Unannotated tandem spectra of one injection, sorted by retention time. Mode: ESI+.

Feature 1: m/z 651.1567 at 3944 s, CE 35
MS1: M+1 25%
**weak (below 5%)** 566.1178; 475.1901; 634.2369; 633.2009
**medium (5-30%)** 433.2603; 565.1902
**strong (above 30% of base peak)** 271.1115; 519.0881; 520.2131; 272.1925

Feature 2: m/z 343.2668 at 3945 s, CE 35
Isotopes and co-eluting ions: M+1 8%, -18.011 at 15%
**weak (below 5%)** 307.3254
**medium (5-30%)** 314.3889
**strong (above 30% of base peak)** 325.3796; 240.2525

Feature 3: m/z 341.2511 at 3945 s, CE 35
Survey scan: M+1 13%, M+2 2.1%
**weak (below 5%)** 247.2498; 161.0825; 135.0910; 120.9769; 312.1866; 305.3040; 245.1873; 213.0387
**strong (above 30% of base peak)** 323.2525

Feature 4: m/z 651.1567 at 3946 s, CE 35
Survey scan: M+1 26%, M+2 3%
**weak (below 5%)** 475.2363; 565.1773; 433.1036; 633.3799; 403.2047
**strong (above 30% of base peak)** 271.1121; 519.1931

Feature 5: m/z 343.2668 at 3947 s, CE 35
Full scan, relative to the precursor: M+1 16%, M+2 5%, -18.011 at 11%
**weak (below 5%)** 307.2221
**strong (above 30% of base peak)** 325.2895; 240.2487

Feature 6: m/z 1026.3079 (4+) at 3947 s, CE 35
**strong (above 30% of base peak)** 1118.6688; 989.5940; 1147.3062; 1061.9309; 932.5262; 1204.6168; 933.1860; 903.7633; 1148.2579; 1109.2350

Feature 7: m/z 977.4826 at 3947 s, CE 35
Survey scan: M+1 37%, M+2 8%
**weak (below 5%)** 959.3524; 649.5687
**medium (5-30%)** 814.5803; 685.4617; 847.4407; 829.4443; 797.4807; 666.5837
**strong (above 30% of base peak)** 815.4700; 667.5671

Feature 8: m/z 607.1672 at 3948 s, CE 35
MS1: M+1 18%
**weak (below 5%)** 571.2014
**medium (5-30%)** 589.3359
**strong (above 30% of base peak)** 271.1403; 475.2457

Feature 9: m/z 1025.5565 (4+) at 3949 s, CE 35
**strong (above 30% of base peak)** 1117.5769; 1289.5720; 932.8204; 989.3698; 932.2039; 1061.1334; 902.5007; 1005.3390; 953.8721; 1207.5636

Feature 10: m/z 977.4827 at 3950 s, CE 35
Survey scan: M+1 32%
**weak (below 5%)** 901.5628
**medium (5-30%)** 667.5163; 685.4966; 847.3068; 814.6035; 797.5159; 829.4468; 666.8525; 739.4276
**strong (above 30% of base peak)** 815.4119

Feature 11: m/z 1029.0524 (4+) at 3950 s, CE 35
**strong (above 30% of base peak)** 1204.2600; 694.2278; 1013.3822; 889.3514; 1018.2665; 1282.0665; 729.9863; 1269.5220; 1112.8147; 1789.9384

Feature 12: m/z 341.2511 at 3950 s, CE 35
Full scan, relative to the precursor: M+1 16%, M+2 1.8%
**weak (below 5%)** 247.2784; 135.0522; 120.9775; 160.9537; 203.1007; 245.0805
**strong (above 30% of base peak)** 323.2660

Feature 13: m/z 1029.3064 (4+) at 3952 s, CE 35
**strong (above 30% of base peak)** 982.7458; 1168.4871; 1132.5354; 1179.4508; 1197.4753; 1066.7253; 1012.7754; 860.8953; 925.2322; 1074.8168

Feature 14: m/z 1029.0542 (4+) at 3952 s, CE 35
**medium (5-30%)** 880.5389; 1657.5121; 860.1493; 889.2744; 1039.1904
**strong (above 30% of base peak)** 1159.1753; 1167.7129; 1009.9170; 1083.7238; 1099.4220

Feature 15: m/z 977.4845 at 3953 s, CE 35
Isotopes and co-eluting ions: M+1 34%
**weak (below 5%)** 829.4208; 901.4038; 959.4861; 739.4615
**medium (5-30%)** 667.5674; 685.4402; 847.2927; 797.4855
**strong (above 30% of base peak)** 815.3134

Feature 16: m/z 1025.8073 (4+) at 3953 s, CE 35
**strong (above 30% of base peak)** 1204.4431; 1118.1777; 1146.9988; 932.4728; 757.2121; 1061.7351; 989.0830; 933.1160; 1109.0431; 1004.7885

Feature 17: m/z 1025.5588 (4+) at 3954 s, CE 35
**strong (above 30% of base peak)** 932.4025; 1147.4680; 1045.9929; 1118.0791; 1260.9514; 1283.9083; 1204.8060; 931.3324; 1290.1035; 954.1262

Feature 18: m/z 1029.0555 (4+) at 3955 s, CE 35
**strong (above 30% of base peak)** 1075.0442; 1168.2871; 888.4326; 1282.6472; 1211.7921; 1197.2039; 1008.9548; 906.1512; 860.2574; 1137.7290

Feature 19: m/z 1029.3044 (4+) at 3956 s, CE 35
**strong (above 30% of base peak)** 889.4139; 1131.8700; 1282.2335; 982.2274; 1263.0050; 1167.4723; 1206.4691; 1074.8190; 1013.7219; 1168.3995

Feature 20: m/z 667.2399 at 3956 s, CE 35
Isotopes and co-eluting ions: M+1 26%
**medium (5-30%)** 287.0943; 648.8566; 621.0224; 535.1303; 375.3943
**strong (above 30% of base peak)** 505.2505; 649.4766; 605.4794; 623.4213; 634.2785

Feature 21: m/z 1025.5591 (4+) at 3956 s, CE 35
**strong (above 30% of base peak)** 1203.8301; 1118.0266; 932.3450; 931.6495; 953.9261; 1060.3076; 1147.9548; 1095.9103; 861.2338; 1003.3942

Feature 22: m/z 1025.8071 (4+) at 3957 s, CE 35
**strong (above 30% of base peak)** 931.6750; 932.6128; 1117.9219; 1046.3740; 1147.8911; 1003.7566; 1061.4840; 1138.3431; 1118.5837; 988.8386

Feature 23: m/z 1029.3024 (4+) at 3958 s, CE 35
**strong (above 30% of base peak)** 774.9431; 982.0037; 1282.4923; 1168.6692; 1167.9738; 860.6510; 1000.6736; 1225.4839; 989.0032; 1263.0054

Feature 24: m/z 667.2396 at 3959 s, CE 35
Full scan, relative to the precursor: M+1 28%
**medium (5-30%)** 623.3607; 622.1201; 631.3267; 635.2108; 469.3318; 657.8200; 579.1042
**strong (above 30% of base peak)** 505.1805; 648.7814; 649.5416

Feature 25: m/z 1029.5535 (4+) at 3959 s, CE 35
**medium (5-30%)** 925.1777
**strong (above 30% of base peak)** 982.7202; 889.5756; 1168.7202; 1075.1538; 1132.9026; 1066.4359; 1262.7139; 918.5607; 890.3376

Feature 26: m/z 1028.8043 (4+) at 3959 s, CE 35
**medium (5-30%)** 433.1903; 1388.1276; 925.4949; 1499.7947
**strong (above 30% of base peak)** 1167.4954; 549.3593; 962.7844; 965.6760; 966.5422; 988.4161

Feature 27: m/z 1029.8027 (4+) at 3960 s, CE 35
**strong (above 30% of base peak)** 982.3297; 1075.1833; 1198.4009; 1168.7981; 1167.8506; 889.6605; 1076.1459; 1263.0273; 890.8274; 888.9445

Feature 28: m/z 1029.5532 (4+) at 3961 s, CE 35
**strong (above 30% of base peak)** 982.5544; 1282.5045; 889.3591; 1168.5734; 1167.7285; 775.5119; 1009.1753; 1089.2539; 824.6292; 925.0867

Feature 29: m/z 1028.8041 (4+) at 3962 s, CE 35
**medium (5-30%)** 1010.7501
**strong (above 30% of base peak)** 1199.4923; 1168.6609; 1111.1968; 910.5748; 1306.1218; 1517.0568; 943.5394; 878.7734; 773.8128

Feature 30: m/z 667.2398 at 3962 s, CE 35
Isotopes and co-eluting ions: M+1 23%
**medium (5-30%)** 325.2477; 287.0543; 623.2713; 569.7062; 535.2343; 341.2234
**strong (above 30% of base peak)** 649.3730; 505.1914; 648.3495; 634.3525

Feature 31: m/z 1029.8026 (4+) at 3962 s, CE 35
**strong (above 30% of base peak)** 982.7086; 889.9629; 1075.6477; 1168.7903; 1168.0909; 1132.7592; 1089.4274; 968.1168; 1282.8154; 983.7404

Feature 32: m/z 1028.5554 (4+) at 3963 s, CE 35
**strong (above 30% of base peak)** 1014.7400; 1350.7892; 1009.2606; 991.6926; 772.9890; 982.5808; 1542.7440; 728.4738; 856.5320; 1480.0958

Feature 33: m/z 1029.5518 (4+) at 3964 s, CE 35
**medium (5-30%)** 925.2565; 1169.0498; 1282.6024; 1076.2529; 1225.2803
**strong (above 30% of base peak)** 982.4756; 1168.3625; 889.5731; 1281.7920; 1075.2556

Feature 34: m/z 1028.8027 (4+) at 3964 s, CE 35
**strong (above 30% of base peak)** 982.0162; 968.5444; 1074.6555; 1001.6953; 1088.1124; 924.6050; 1249.2450; 785.9895; 1003.0154; 1168.0839

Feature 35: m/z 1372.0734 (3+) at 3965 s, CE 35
**medium (5-30%)** 1246.2537; 1667.3157; 1668.1154; 1816.3855; 1420.9064
**strong (above 30% of base peak)** 1818.1677; 1817.3191; 1211.8297; 1262.3962; 1212.4846

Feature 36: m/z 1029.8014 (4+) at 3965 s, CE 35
**medium (5-30%)** 1198.2493; 1197.4690
**strong (above 30% of base peak)** 1168.4478; 889.3167; 1169.1840; 983.2560; 1075.5928; 982.4353; 890.1881; 1282.9612

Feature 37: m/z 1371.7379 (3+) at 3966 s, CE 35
**medium (5-30%)** 1261.6342; 1246.0863; 1212.5637; 1816.0623; 1868.4850; 1667.5770
**strong (above 30% of base peak)** 1211.8434; 1817.7087; 1816.9156; 1262.4857

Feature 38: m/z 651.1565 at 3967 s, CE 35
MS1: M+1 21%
**weak (below 5%)** 475.0883; 403.2062; 632.3914
**medium (5-30%)** 565.1805; 433.2601
**strong (above 30% of base peak)** 271.0733; 519.1361

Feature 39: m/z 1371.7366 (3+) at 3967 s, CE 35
**medium (5-30%)** 1246.1097; 1262.8213; 1211.2950; 1667.8251; 1420.6000; 1666.9330
**strong (above 30% of base peak)** 1817.7083; 1212.0402; 1816.8778; 1262.0748

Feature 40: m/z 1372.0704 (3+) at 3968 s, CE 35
**medium (5-30%)** 1667.6196; 1246.3435; 1211.5464; 1818.6786; 1261.6218; 1319.6973
**strong (above 30% of base peak)** 1817.8278; 1212.3733; 1262.6307; 1817.1290

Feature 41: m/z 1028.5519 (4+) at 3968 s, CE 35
**medium (5-30%)** 914.5317; 999.9525; 1131.8887; 1280.6283; 896.0050
**strong (above 30% of base peak)** 1172.8301; 924.7825; 948.6996; 1010.8347; 1098.4832

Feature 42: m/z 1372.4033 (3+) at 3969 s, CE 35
**medium (5-30%)** 1262.4448; 1211.9310; 1246.4403; 1668.1100; 1817.0588; 1263.2931; 1319.6115; 1197.6011
**strong (above 30% of base peak)** 1818.1130; 1212.6003

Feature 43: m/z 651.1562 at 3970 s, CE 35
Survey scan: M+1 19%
**weak (below 5%)** 433.1276; 632.3936; 475.1327; 618.2177; 633.2303
**medium (5-30%)** 565.1790
**strong (above 30% of base peak)** 271.1537; 519.2513

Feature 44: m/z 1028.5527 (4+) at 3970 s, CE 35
**medium (5-30%)** 1167.3381
**strong (above 30% of base peak)** 1013.1339; 885.0562; 563.3108; 1282.4673; 518.7909; 703.4156; 864.4020; 745.3541; 1236.7401

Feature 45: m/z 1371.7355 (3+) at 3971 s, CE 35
**medium (5-30%)** 1262.9030; 1818.1981; 1211.2837; 1246.1797; 1667.3795; 1477.5170
**strong (above 30% of base peak)** 1212.0144; 1817.5345; 1816.8030; 1262.0834

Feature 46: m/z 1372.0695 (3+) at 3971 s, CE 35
**medium (5-30%)** 1667.6964; 1197.3861; 1420.1071
**strong (above 30% of base peak)** 1212.1431; 1818.2921; 1817.5463; 1262.9229; 1262.0105; 1816.7795; 1246.1975

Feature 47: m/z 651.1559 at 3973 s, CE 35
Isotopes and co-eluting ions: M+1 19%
**weak (below 5%)** 433.1993; 475.2148; 403.2312; 633.3214
**medium (5-30%)** 565.0925
**strong (above 30% of base peak)** 271.0831; 519.2110

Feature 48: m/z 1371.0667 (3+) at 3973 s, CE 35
**medium (5-30%)** 1245.6370; 1666.8998; 1262.3195; 1261.4427; 1815.8617; 1196.9503; 1420.5543
**strong (above 30% of base peak)** 1816.8883; 1211.7263; 1817.7458

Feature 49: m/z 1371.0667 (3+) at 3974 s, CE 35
**medium (5-30%)** 1246.2051; 1263.3857; 1667.8864; 1211.7678; 1869.2521; 1667.1791
**strong (above 30% of base peak)** 1818.3956; 1212.4841; 1817.3334; 1262.5144

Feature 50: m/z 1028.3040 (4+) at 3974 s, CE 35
**strong (above 30% of base peak)** 862.8979; 1010.0372; 985.2568; 1009.2927; 1032.7310; 455.1403

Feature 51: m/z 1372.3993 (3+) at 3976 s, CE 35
**medium (5-30%)** 1212.9351; 1246.3701; 1262.7794; 1667.7327; 1262.1151; 1197.7501; 1263.4060
**strong (above 30% of base peak)** 1817.8358; 1212.1769; 1818.6746

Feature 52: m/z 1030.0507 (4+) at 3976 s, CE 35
**medium (5-30%)** 1075.1685; 1169.7891; 1197.9536; 983.3147; 1262.4148; 889.0576
**strong (above 30% of base peak)** 1168.8247; 982.7017; 889.8209; 1076.0374

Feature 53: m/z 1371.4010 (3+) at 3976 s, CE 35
**medium (5-30%)** 1245.7666; 1261.5525; 1666.6984; 1211.1182; 1867.8187; 1262.3070; 1319.1350
**strong (above 30% of base peak)** 1817.3142; 1211.7777; 1816.4358

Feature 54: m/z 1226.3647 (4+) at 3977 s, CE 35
**medium (5-30%)** 1413.6366; 1490.2800; 1279.5732; 1280.5215; 1491.0585; 1273.6733; 1374.9784
**strong (above 30% of base peak)** 1496.4460; 1497.0957; 1447.2073

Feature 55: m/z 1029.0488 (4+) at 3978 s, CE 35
**strong (above 30% of base peak)** 993.5724; 1131.9592; 1290.5464; 1074.5961; 871.7278; 997.4390; 982.4603; 1075.5186; 1237.1660; 893.3198

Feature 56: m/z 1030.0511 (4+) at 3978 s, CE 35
**medium (5-30%)** 786.4451; 981.9698; 1133.2772; 983.6423; 926.6687
**strong (above 30% of base peak)** 1075.6188; 1168.5817; 982.8164; 1169.6537; 1262.9299

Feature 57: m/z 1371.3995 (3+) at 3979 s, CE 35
**medium (5-30%)** 1261.5459; 1262.3400; 1815.9335; 1245.5107; 1666.8213; 1477.0616; 1608.7588
**strong (above 30% of base peak)** 1211.6819; 1816.9020; 1817.6643

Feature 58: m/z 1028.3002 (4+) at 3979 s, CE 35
**medium (5-30%)** 349.4279
**strong (above 30% of base peak)** 1073.7131; 991.4207; 1215.0402; 1010.2944; 1345.1471; 1047.5575; 833.3423; 530.6198; 952.2478

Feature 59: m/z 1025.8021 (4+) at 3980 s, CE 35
**medium (5-30%)** 1062.1729; 1174.8818; 1109.1884; 866.5118
**strong (above 30% of base peak)** 1117.9768; 932.1885; 1147.1904; 933.0354; 1261.4117; 988.9862

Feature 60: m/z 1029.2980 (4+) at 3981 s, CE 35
**strong (above 30% of base peak)** 1168.3923; 1262.3274; 889.1246; 824.4646; 982.4637; 1212.2953; 860.0377; 962.7457; 830.0817; 1205.9824

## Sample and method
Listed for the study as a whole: Petroselinum crispum, blank sample
Mass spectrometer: LTQ-FT (Thermo Fisher Scientific)
This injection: tissue: shoot; organism: Petroselinum crispum; cultivar: Paramount
Title: LC-MS analysis of parsley
